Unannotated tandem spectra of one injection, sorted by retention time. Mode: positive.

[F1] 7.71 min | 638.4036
strong (>30%): 184.0764
medium (5-30%): 185.0804 347.2242 107.9060 638.4009 164.9323 147.0234 150.0589 539.2534 357.1832 125.0082 326.2367 352.2601 98.9966 636.4233 635.4374 251.1719 341.2188 353.1934 355.2270 104.1160 335.1216

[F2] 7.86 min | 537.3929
strong (>30%): 537.3920
medium (5-30%): 184.0743 351.2410 266.9032 374.2300 117.0225 213.0946 306.8638 483.2554 297.2424 86.1043 129.1046 152.0347 364.2418 125.0036
weak (<5%): 144.0185 293.2124 341.1699 367.2107 535.6201 104.1115 169.0569

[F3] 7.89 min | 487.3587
strong (>30%): 487.3577
medium (5-30%): 343.3103 425.2345 373.2580 308.0177 291.1264 159.1252 184.0800 219.0524 230.1364 205.2040 353.1924 170.0431 209.0086 410.7789 485.3635 172.1074 242.8271 180.9461 290.8280 432.2936 195.0617

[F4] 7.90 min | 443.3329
strong (>30%): 443.3336
medium (5-30%): 257.0458 226.8103 128.0116 269.9354 234.9926 399.2537 385.3130 216.9861 125.0069 165.0977 329.1616 123.0831 255.0610 125.1002 245.0780 329.0963 142.9519 249.2217 311.2918 189.1058 409.3378

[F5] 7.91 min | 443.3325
strong (>30%): 443.3345
medium (5-30%): 109.1079 380.1795 311.3198 121.1086 243.1710 388.8797 86.1122 257.1127 142.9614 239.0135 163.0024 309.2399 211.0193 291.9036 283.1837 305.0143 426.2434 132.0939 212.2598 383.1737 311.2005

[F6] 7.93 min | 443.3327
strong (>30%): 443.3321
medium (5-30%): 222.8697 123.0014 231.1021 147.1289 119.0849 235.1965 245.1462 97.0715 184.0805 267.1727 436.8265 164.9341 177.1293 335.1566 283.2637 414.8981 197.0125 361.1978 243.9153 197.0822 206.0618

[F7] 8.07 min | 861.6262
strong (>30%): 347.2203 537.3931 184.0764
medium (5-30%): 348.2246 349.2700 185.0800 843.5210 343.2266 329.2131 348.2664 350.2643 538.3896 339.2864 655.4456 350.2333 237.0790 408.1333 687.4722 539.4050 345.1431 841.5414 135.0139

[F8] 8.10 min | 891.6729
strong (>30%): 537.3952 538.4000
medium (5-30%): 539.4023 184.0781
weak (<5%): 377.2809 499.1885 540.3936 875.5803 537.7504 378.2749 538.4541 531.6049 537.5337 466.8206 382.2732 481.0143 537.1083 227.0688 754.5937 113.0579 268.8370 375.2400

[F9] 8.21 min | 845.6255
strong (>30%): 537.3929 331.2241
medium (5-30%): 538.3951 184.0765 332.2250 539.3937
weak (<5%): 131.1224 828.5221 540.3893 828.5679 421.1898 536.4484 496.3387 89.0153 86.1121 793.4882 185.9942 186.0767 407.3050 105.0771 843.8698 224.0167

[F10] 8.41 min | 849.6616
strong (>30%): 537.3978 184.0752 538.3957
medium (5-30%): 258.1211 538.4816 539.3945 187.0858 199.0745 273.9807 831.5244 332.2667 334.2371 440.9835 614.6382 846.5606 498.2766 689.6617 316.7731 360.0132 360.9341 455.7530 662.1383

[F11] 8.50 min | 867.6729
strong (>30%): 537.3930 538.3983
medium (5-30%): 539.3969 184.0783 537.4677 341.3103
weak (<5%): 541.3902 374.2502 350.2643 850.4854 405.9793 274.1324 412.0699 338.2763 315.2752 543.3691 539.0406 353.1572 541.3506 297.0961 502.4169 804.2272

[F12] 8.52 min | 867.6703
strong (>30%): 537.3917 538.3978
medium (5-30%): 184.0794 539.3948 810.5073 351.1596 187.1049 390.2690 171.1389 373.2199 394.9680 481.1783
weak (<5%): 454.1418 466.6645 690.5547 371.2448 387.2511 513.3290 527.0890 270.1773 380.2729 361.2438

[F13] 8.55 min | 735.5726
strong (>30%): 379.2802 184.0757
medium (5-30%): 380.2834 185.0790 537.3937 375.2820 220.0920 294.9202 218.9258 379.2349 243.1616 358.1820 377.2499
weak (<5%): 266.9130 203.0370 315.1649 593.5658 164.9291 406.3468 227.0228 380.9304 292.8687

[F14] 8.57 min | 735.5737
strong (>30%): 379.2800 184.0750
medium (5-30%): 380.2814 537.3926 376.2865 102.1336 380.9784 413.2644 433.3316 377.2704 125.0091 322.8301 96.0209 127.1539 301.8287 163.1116 225.1071 240.1643 379.1728 495.2944 339.2268 381.2772

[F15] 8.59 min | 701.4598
strong (>30%): 184.0754 701.4612
medium (5-30%): 334.2480 341.3026 699.4500 240.1614 333.2370 98.9924 389.2290 398.1546 503.2766 562.4148 157.0161 122.0621 389.3232 390.2965 424.9685 104.1117 179.1140 376.2830 377.2939 476.3156

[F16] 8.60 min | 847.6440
strong (>30%): 537.3925 333.2400 538.3971
medium (5-30%): 539.3978 184.0783 758.5105
weak (<5%): 334.2408 791.4741 185.0835 454.2303 333.3113 705.2050 626.3531 155.0098 543.3169 323.2302 331.9765 491.1621 374.2417 540.3917 627.5477 170.0638

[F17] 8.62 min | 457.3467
strong (>30%): 457.3484
medium (5-30%): 320.2636 141.0876 391.1920 343.2108 107.0905 165.1666 403.3033 230.1363 297.1331 203.0909 177.0051 181.0851 326.2141 201.1269 283.2639 126.0759 411.2865 252.0855 265.2529 320.1925 393.2115

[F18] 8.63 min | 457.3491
strong (>30%): 457.3488
medium (5-30%): 313.2727 441.1247 325.2847 81.9366 115.1188 304.1468 119.0849 323.1086 455.3025 135.1196 147.0566 360.1371 411.2501 175.1455 265.1945 95.0941 183.0456 209.0429 320.1924 357.1556 307.8012

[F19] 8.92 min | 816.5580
strong (>30%): 184.0763 537.3923
medium (5-30%): 538.4043 185.0809 104.1116 813.5275 629.4713 673.5402 477.3481 753.4666 699.4470 539.3925 86.1048 174.9536 391.2470 155.1113 360.7637 319.2257 340.1133 370.2607 227.1246 295.1354

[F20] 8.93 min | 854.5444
strong (>30%): 184.0761 537.3947
medium (5-30%): 839.5390 840.5738 538.4018 532.8268 793.4513 401.8196 182.0976 851.5407 387.1215 286.8281 337.1723 654.4769 681.9512 98.9884 185.0872 341.1552 405.1937 369.9050 346.9218 511.9915

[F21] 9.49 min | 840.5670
strong (>30%): 184.0766
medium (5-30%): 675.7729 537.3898 252.1614 293.2094 359.8660 442.3285 836.5220 261.0771 624.8620 655.4899 781.5459 284.8220 530.8148 656.5744 840.5710 535.3585 560.3940 561.9952 329.2083 638.3555 478.3089

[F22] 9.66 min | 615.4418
strong (>30%): 615.4398
medium (5-30%): 155.1262 298.1243 363.2866 213.0542 291.1468 127.0867 213.1064 240.8271 311.2918 294.2040 302.1362 312.3053 293.2773 394.3161 431.8928 203.9105 209.0949 218.0210 141.0947 471.3306 245.2181

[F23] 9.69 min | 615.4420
strong (>30%): 615.4398
medium (5-30%): 81.0844 353.1551 360.1638 347.2478 247.2049 249.0806 279.1241 307.1636 343.8778 111.0627 388.1863 247.0487 105.0732 410.2876 264.0985 613.3301 140.0719 312.2913 612.3976 613.3818 193.1205

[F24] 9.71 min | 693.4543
strong (>30%): 693.4524
medium (5-30%): 691.5035 691.4676 690.4759 506.3504 211.0953 505.3452 691.4896 93.0777 691.3577 214.0131 690.4247 71.9522 483.3658 310.2831 87.0500 378.3028 404.9865 292.8967 407.3301 181.0507 409.2523

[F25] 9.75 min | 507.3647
strong (>30%): 507.3613
medium (5-30%): 505.3527 332.4043 80.9574 283.1738 181.0826 226.2210 343.1411 311.9481 251.1239 295.1561 239.1447 205.0390 266.1700 485.1630 505.3054 321.2286 125.0758 195.0979 504.2790 305.1637 208.0901

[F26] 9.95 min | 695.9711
strong (>30%): 258.1663 200.1246 87.0526 190.9064 229.1471 117.0973 203.1277 115.0850 157.1559 339.3120 88.0544 399.2072 291.2391
medium (5-30%): 254.0088 258.1376 441.2849 158.9652 145.0824 219.0677 283.1578 262.1806 261.1712

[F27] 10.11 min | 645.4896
strong (>30%): 645.4885
medium (5-30%): 234.1864 367.2768 371.2264 388.1482 294.1639 365.2871 206.9881 162.9090 216.1005 303.0465 470.2924 643.3036 280.2352 623.8552 335.2162 270.0472 412.2519 418.3486 383.1048 255.1252 349.1925

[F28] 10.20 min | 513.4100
strong (>30%): 513.4114
medium (5-30%): 511.4109 133.0916 341.1108 342.7686 190.0004 326.8206 197.1519 107.0976 341.3238 207.1331 263.8106 392.1868 434.1299 177.0948 191.1446 256.2578 139.0830 449.3622 469.3639 341.1842 207.0902

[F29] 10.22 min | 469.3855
strong (>30%): 469.3839
medium (5-30%): 212.1030 467.5436 226.2114 333.9381 111.0834 121.0777 184.1119 301.0791 308.1111 303.1591 264.2012 184.8867 177.1687 237.2186 431.3920 125.0933 242.2476 466.4997 371.1479 426.3902 205.0868

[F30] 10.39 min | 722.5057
strong (>30%): 685.4340
medium (5-30%): 686.4398 663.4538 117.0971 551.3307 142.9616 608.4005 183.0944 495.2551 200.1249 250.9856 547.3563 607.3815 291.1878 341.2109 451.8700 87.0517 262.1866 330.2336 443.1654 546.3151 654.8595

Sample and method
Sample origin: Mus musculus
Mass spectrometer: maXis
Sex: female
Genotype: germ free
Health: healthy
Extract: ethanol-water (9:1)
Method: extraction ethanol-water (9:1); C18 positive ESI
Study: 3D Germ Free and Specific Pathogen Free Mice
